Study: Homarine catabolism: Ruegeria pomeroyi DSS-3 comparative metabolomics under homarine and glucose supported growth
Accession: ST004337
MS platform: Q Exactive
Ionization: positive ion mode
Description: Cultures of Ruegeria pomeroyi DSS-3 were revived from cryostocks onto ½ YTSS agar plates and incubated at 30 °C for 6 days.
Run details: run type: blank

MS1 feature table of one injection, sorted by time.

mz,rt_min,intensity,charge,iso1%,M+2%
149.0598,14.10,1.9e4,-,-,-
212.0741,14.12,4.0e4,-,-,-
216.0954,14.12,1.8e4,-,-,-
226.0532,14.13,1.9e4,-,-,-
179.1624,14.13,1.6e4,-,-,-
138.9689,14.15,3.2e4,-,-,-
160.0186,14.15,2.2e4,-,-,-
100.0761,14.16,1.3e5,-,-,-
177.0451,14.16,3.8e4,-,-,-
186.1853,14.16,1.7e4,-,-,-
94.0456,14.20,1.4e5,-,-,-
366.9094,14.20,8.3e4,-,-,-
179.0096,14.20,7.8e4,-,-,-
138.0914,14.20,7.4e4,-,-,-
597.9587,14.20,6.1e4,-,-,-
407.9358,14.20,5.7e4,-,-,-
881.4868,14.20,4.7e4,-,-,-
650.5004,14.20,3.8e4,-,-,-
697.9109,14.20,3.5e4,-,-,-
651.4991,14.20,3.1e4,-,-,-
232.9988,14.20,2.6e4,-,-,-
826.9849,14.20,2.1e4,-,-,-
812.9031,14.20,2.1e4,-,-,-
199.1694,14.20,2.0e4,-,-,-
234.1853,14.20,1.9e4,-,-,-
391.9583,14.21,1.7e5,1,20,24
575.9768,14.21,1.6e5,-,-,-
249.0202,14.21,8.9e4,-,-,-
221.0077,14.21,8.3e4,-,-,-
482.9652,14.21,7.2e4,-,-,-
116.0015,14.21,6.8e4,-,-,-
262.0341,14.21,6.5e4,1,15,-
364.0131,14.21,6.1e4,-,-,-
596.8976,14.21,4.5e4,-,-,-
204.9946,14.21,3.0e4,-,-,-
596.9967,14.21,2.7e4,-,-,-
711.8911,14.21,2.7e4,-,-,-
599.9553,14.21,2.5e4,-,-,-
462.9791,14.21,2.2e4,-,-,-
211.0051,14.21,2.1e4,-,-,-
